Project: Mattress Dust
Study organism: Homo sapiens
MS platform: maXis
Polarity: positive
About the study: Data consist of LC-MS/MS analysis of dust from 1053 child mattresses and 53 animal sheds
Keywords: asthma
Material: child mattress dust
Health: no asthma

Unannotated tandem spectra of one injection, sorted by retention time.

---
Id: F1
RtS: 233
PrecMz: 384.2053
peaks:
  249.0549: 104
  384.2037: 999

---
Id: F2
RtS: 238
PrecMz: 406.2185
peaks:
  177.1215: 67
  403.7057: 88
  406.2172: 999

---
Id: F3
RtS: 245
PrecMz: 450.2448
peaks:
  166.0893: 43
  447.2341: 48
  447.7362: 87
  450.2443: 999

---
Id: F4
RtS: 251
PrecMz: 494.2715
peaks:
  133.0896: 33
  144.0777: 29
  491.7654: 50
  492.2704: 32
  494.2692: 999

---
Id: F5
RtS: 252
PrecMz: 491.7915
peaks:
  144.0730: 563
  177.1099: 553
  189.0409: 538
  233.0664: 999

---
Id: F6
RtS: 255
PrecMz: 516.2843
peaks:
  133.0890: 35
  144.0744: 27
  177.1086: 27
  221.1385: 24
  513.2854: 80
  513.7742: 31
  516.2843: 999

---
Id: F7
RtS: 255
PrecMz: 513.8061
peaks:
  133.0827: 849
  166.0858: 999
  177.1116: 825
  240.1085: 877

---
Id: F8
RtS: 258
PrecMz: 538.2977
peaks:
  133.0845: 29
  144.0757: 29
  166.0914: 32
  177.1101: 55
  535.2928: 40
  536.2728: 27
  538.2950: 999

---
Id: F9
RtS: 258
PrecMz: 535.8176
peaks:
  177.1112: 999

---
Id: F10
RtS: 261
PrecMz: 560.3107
peaks:
  133.0854: 48
  558.2993: 40
  560.3091: 999

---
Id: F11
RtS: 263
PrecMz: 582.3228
peaks:
  579.3128: 47
  579.8232: 59
  582.3226: 999

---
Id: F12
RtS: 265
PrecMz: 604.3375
peaks:
  133.0857: 46
  144.0759: 52
  601.3163: 50
  604.3353: 999

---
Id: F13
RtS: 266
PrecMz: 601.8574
peaks:
  133.0873: 999
  144.0743: 747

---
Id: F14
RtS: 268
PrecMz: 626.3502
peaks:
  144.0756: 61
  177.1098: 54
  626.3473: 999

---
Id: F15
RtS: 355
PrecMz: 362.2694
peaks:
  126.0516: 108
  126.0905: 47
  156.1349: 105
  166.1242: 194
  182.1892: 999
  240.2306: 916
  241.2377: 54
  262.2136: 320
  307.2713: 746
  355.2649: 103

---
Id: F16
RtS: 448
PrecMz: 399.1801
peaks:
  142.9384: 71
  281.2474: 82
  282.2771: 56
  296.2942: 999
  297.2986: 216
  319.2259: 33
  399.1783: 460

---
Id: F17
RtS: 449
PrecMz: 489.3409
peaks:
  347.1863: 66
  368.3487: 48
  383.1576: 61
  401.1708: 66
  411.1775: 43
  419.1816: 40
  489.3387: 999

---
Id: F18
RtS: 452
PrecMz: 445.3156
peaks:
  142.9375: 214
  363.2486: 57
  383.1621: 43
  401.1732: 73
  419.1792: 77
  443.2047: 999
  445.3109: 113

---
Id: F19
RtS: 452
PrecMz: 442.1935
peaks:
  142.9380: 999
  193.0648: 154
  363.2468: 468
  370.6945: 247
  379.7001: 133
  437.1840: 157

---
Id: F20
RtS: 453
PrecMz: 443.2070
peaks:
  142.9373: 172
  175.0554: 31
  195.0618: 54
  323.2527: 17
  339.2406: 17
  340.2514: 19
  363.2476: 58
  364.2535: 17
  419.1784: 17
  443.2044: 999

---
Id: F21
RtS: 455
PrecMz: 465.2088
peaks:
  365.1479: 40
  383.1515: 60
  384.1614: 24
  385.2914: 999
  386.2961: 229
  387.2941: 46
  401.1666: 33
  419.1770: 112
  420.1813: 31
  437.1895: 54

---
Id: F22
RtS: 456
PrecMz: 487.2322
peaks:
  142.9372: 140
  365.1446: 93
  367.2811: 86
  383.1549: 141
  401.1680: 90
  407.2724: 53
  419.1761: 240
  420.1801: 85
  437.1883: 99
  487.2312: 999

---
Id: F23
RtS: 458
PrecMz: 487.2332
peaks:
  142.9372: 122
  365.1454: 95
  367.2812: 59
  383.1565: 129
  401.1680: 127
  402.1710: 35
  407.2788: 54
  419.1774: 170
  437.1892: 75
  487.2309: 999

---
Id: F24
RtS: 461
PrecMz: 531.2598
peaks:
  142.9360: 32
  411.3070: 76
  412.3114: 34
  451.2992: 41
  531.2554: 999

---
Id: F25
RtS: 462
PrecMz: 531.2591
peaks:
  411.3052: 109
  451.3005: 57
  529.3436: 51
  531.2578: 999

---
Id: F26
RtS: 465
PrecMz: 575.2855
peaks:
  455.3332: 58
  495.3261: 38
  573.2596: 42
  575.2855: 999

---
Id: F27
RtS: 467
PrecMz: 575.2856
peaks:
  142.9397: 23
  239.0849: 19
  455.3337: 73
  456.3444: 26
  495.3274: 46
  575.2827: 999

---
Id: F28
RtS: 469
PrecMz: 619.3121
peaks:
  499.3632: 58
  539.3502: 26
  619.3107: 999

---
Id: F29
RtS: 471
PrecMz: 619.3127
peaks:
  142.9370: 7
  239.0852: 8
  309.1236: 7
  499.3624: 86
  500.3675: 19
  539.3532: 19
  540.3564: 7
  619.3104: 999

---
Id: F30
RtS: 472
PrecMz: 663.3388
peaks:
  371.1631: 7
  543.3834: 47
  544.3836: 14
  545.3860: 9
  583.3699: 13
  663.3368: 999

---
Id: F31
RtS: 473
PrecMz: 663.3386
peaks:
  543.3854: 52
  544.3914: 12
  583.3633: 8
  663.3343: 999

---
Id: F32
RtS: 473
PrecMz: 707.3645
peaks:
  587.4055: 27
  588.4074: 22
  605.4316: 24
  607.4367: 21
  707.3603: 999

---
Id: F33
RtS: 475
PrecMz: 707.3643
peaks:
  587.4149: 16
  588.4025: 15
  605.4301: 17
  607.4298: 27
  707.3610: 999

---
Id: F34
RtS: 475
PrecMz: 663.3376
peaks:
  371.1639: 37
  543.3916: 73
  663.3331: 999

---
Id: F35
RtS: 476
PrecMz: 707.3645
peaks:
  587.4070: 42
  707.3626: 999

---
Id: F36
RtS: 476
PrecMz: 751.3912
peaks:
  631.4394: 27
  651.4556: 24
  751.3913: 999

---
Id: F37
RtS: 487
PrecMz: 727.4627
peaks:
  727.4574: 999

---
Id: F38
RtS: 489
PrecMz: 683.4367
peaks:
  385.1807: 23
  683.4326: 999

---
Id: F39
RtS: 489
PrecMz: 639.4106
peaks:
  553.3033: 19
  639.4069: 999

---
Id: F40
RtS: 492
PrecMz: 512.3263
peaks:
  144.0777: 49
  177.1135: 104
  509.3258: 111
  509.8172: 74
  510.3155: 48
  512.3224: 999

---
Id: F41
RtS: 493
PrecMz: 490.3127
peaks:
  177.1107: 94
  289.1635: 50
  487.3638: 54
  487.7937: 114
  488.3601: 131
  490.3103: 999

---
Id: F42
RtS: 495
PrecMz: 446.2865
peaks:
  166.0936: 71
  443.2719: 94
  443.3360: 126
  443.7695: 172
  444.2746: 76
  444.3370: 125
  446.2846: 999

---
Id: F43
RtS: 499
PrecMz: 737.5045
peaks:
  737.5029: 999

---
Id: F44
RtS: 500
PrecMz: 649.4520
peaks:
  647.9101: 34
  649.4496: 999

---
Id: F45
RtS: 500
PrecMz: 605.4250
peaks:
  605.4248: 999

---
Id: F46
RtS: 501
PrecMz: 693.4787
peaks:
  693.4772: 999

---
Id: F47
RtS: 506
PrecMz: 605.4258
peaks:
  605.4230: 999

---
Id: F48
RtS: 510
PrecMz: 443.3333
peaks:
  385.2918: 999
  441.3156: 295

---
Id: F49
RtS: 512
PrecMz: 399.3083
peaks:
  399.2718: 999
  399.3024: 788

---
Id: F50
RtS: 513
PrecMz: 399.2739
peaks:
  341.2610: 148
  397.2845: 75
  399.2778: 999

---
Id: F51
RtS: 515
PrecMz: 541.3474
peaks:
  133.0841: 72
  166.0895: 40
  289.1559: 30
  539.3304: 30
  541.3431: 999

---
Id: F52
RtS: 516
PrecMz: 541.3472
peaks:
  144.0771: 41
  283.2689: 42
  329.2024: 33
  334.1992: 35
  340.3202: 51
  539.8398: 44
  541.3430: 999

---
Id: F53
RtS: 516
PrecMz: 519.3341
peaks:
  144.0794: 40
  162.9880: 28
  177.1171: 34
  289.1659: 25
  333.1891: 38
  517.3708: 258
  519.3315: 999

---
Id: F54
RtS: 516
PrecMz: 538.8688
peaks:
  133.0813: 531
  144.0754: 553
  221.1439: 539
  340.3222: 999
  377.2172: 535

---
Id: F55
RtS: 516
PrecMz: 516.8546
peaks:
  144.0740: 999
  177.1127: 675
  289.1579: 440
  333.1874: 883
  413.2884: 628

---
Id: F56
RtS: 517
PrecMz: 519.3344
peaks:
  133.0849: 74
  144.0770: 45
  162.9914: 40
  177.1099: 40
  282.2766: 37
  333.1883: 44
  516.3190: 35
  517.3656: 184
  519.3318: 999

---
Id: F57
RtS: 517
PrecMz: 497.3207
peaks:
  144.0748: 34
  177.1110: 29
  333.1853: 37
  494.3124: 40
  494.8117: 33
  495.3103: 31
  497.3184: 999

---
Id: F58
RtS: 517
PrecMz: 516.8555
peaks:
  133.0857: 999
  144.0770: 364
  177.1125: 725
  333.1881: 529

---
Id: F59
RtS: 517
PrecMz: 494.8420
peaks:
  117.0899: 346
  133.0850: 337
  144.0753: 740
  177.1124: 999
  289.1591: 337
  377.2085: 668
  427.2165: 641

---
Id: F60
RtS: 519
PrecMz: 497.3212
peaks:
  144.0806: 36
  166.0867: 34
  177.1114: 22
  221.1347: 24
  481.2694: 25
  494.3107: 51
  494.8118: 44
  497.3195: 999

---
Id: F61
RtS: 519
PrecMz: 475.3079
peaks:
  133.0823: 35
  177.1079: 49
  282.2755: 43
  333.1889: 51
  472.2391: 38
  472.8039: 48
  473.2343: 53
  473.3462: 165
  475.3064: 999

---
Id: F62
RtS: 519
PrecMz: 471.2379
peaks:
  133.0839: 83
  142.9391: 192
  144.0754: 77
  177.1114: 81
  178.1149: 38
  333.1904: 86
  351.2883: 33
  377.2079: 31
  391.2776: 96
  471.2363: 999

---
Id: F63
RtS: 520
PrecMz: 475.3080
peaks:
  133.0862: 49
  177.1113: 67
  282.2798: 80
  311.3031: 42
  419.2321: 50
  472.2444: 46
  472.2870: 54
  473.2335: 112
  473.3466: 243
  475.3074: 999

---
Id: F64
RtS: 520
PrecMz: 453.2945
peaks:
  133.0840: 95
  333.1840: 62
  369.2982: 105
  370.3036: 96
  371.3006: 69
  450.7933: 61
  453.2929: 999

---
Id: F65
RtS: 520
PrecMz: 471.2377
peaks:
  133.0859: 75
  142.9393: 162
  144.0751: 69
  166.0880: 63
  177.1106: 55
  289.1659: 36
  333.1908: 44
  367.2867: 36
  391.2802: 45
  471.2368: 999

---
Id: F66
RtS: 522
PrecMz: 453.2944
peaks:
  133.0836: 61
  369.2997: 92
  370.3026: 110
  371.2964: 76
  450.2891: 49
  450.7873: 61
  453.2934: 999

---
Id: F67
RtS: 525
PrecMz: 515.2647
peaks:
  133.0839: 49
  142.9395: 132
  395.3143: 85
  396.3113: 34
  435.3070: 50
  436.3121: 29
  515.2637: 999

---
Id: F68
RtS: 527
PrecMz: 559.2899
peaks:
  142.9377: 55
  367.1816: 37
  439.3409: 118
  480.3349: 38
  559.2910: 999

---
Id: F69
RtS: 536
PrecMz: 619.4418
peaks:
  619.3593: 25
  619.4387: 999

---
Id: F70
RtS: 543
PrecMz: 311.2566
peaks:
  311.2536: 999

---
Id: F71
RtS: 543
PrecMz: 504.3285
peaks:
  144.0782: 79
  375.1940: 64
  501.3150: 61
  501.3746: 139
  501.8198: 91
  502.3797: 72
  504.3260: 999

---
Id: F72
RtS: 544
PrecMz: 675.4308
peaks:
  277.1533: 57
  377.2050: 52
  490.2904: 48
  562.3383: 56
  603.3686: 208
  604.3652: 50
  675.4279: 999

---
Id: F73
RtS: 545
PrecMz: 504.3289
peaks:
  177.1146: 55
  501.3678: 59
  502.3788: 96
  504.3243: 999

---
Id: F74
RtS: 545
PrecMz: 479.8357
peaks:
  144.0770: 329
  166.0929: 808
  177.1116: 999
  333.1870: 656
  377.2114: 508

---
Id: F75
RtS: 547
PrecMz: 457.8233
peaks:
  133.0830: 952
  289.1647: 842
  333.1846: 999

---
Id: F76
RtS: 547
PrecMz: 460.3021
peaks:
  144.0755: 61
  377.2149: 95
  457.2909: 151
  457.7927: 96
  458.3539: 61
  460.3009: 999

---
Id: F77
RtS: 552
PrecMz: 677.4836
peaks:
  677.4791: 999

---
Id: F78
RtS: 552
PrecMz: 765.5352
peaks:
  765.5307: 999

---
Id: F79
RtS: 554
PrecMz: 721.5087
peaks:
  721.5065: 999

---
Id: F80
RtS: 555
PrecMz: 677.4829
peaks:
  677.4808: 999

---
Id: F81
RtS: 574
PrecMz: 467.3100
peaks:
  464.2969: 120
  464.8043: 73
  467.3070: 999

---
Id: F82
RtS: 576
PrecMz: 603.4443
peaks:
  601.4167: 52
  603.4402: 999

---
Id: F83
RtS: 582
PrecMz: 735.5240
peaks:
  672.4354: 21
  735.5198: 999

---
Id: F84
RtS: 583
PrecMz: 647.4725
peaks:
  647.4686: 999

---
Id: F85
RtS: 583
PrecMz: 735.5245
peaks:
  735.5197: 999

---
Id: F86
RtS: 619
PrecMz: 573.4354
peaks:
  295.3146: 19
  573.4351: 999

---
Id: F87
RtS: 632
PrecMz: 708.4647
peaks:
  188.1007: 47
  708.4643: 999

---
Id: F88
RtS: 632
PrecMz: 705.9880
peaks:
  133.0862: 503
  144.0745: 995
  166.0915: 685
  177.1094: 768
  188.1054: 999

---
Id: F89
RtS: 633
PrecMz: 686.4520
peaks:
  133.0842: 55
  177.1112: 46
  686.4484: 999

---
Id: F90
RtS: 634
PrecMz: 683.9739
peaks:
  133.0856: 999
  166.0841: 457
  177.1108: 858
  178.1116: 720
  188.1004: 518
  377.2232: 530

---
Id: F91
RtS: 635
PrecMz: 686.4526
peaks:
  133.0869: 65
  144.0759: 86
  177.1114: 44
  377.2127: 45
  419.2276: 60
  686.4488: 999

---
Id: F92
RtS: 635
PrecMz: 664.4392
peaks:
  144.0743: 50
  177.1129: 59
  664.4349: 999

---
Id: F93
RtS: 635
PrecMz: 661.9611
peaks:
  133.0851: 816
  144.0719: 572
  166.0876: 999
  177.1124: 614
  188.1009: 412
  421.2487: 576

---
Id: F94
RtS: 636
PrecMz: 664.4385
peaks:
  133.0858: 40
  144.0753: 60
  188.0995: 54
  613.3430: 45
  664.4351: 999

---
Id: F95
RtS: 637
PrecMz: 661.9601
peaks:
  133.0823: 926
  166.0880: 999
  177.1118: 566
  289.1530: 501
  659.4773: 429

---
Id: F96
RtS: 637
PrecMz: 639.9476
peaks:
  133.0865: 757
  144.0753: 648
  166.0882: 999
  177.1124: 955
  188.1033: 603
  221.1378: 786
  333.1849: 638
  341.3553: 648
  377.2216: 529
  421.2406: 717

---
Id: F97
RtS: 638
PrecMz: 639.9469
peaks:
  117.0922: 317
  133.0866: 990
  144.0753: 522
  166.0869: 511
  177.1121: 931
  221.1341: 594
  377.2170: 999
  419.2336: 454
  421.2409: 579
  499.3582: 362

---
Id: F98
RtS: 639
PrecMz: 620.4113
peaks:
  116.0141: 27
  133.0863: 31
  144.0758: 44
  177.1110: 57
  377.2147: 30
  378.2120: 28
  620.4105: 999

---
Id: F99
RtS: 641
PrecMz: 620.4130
peaks:
  144.0778: 50
  166.0871: 52
  188.1011: 59
  421.2360: 56
  620.4124: 999

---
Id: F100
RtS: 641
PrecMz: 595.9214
peaks:
  133.0845: 999
  144.0770: 323
  166.0879: 456
  177.1115: 358
  188.0981: 334
  210.1189: 284
  221.1380: 319
  289.1684: 294
  391.1920: 288
  557.4349: 242
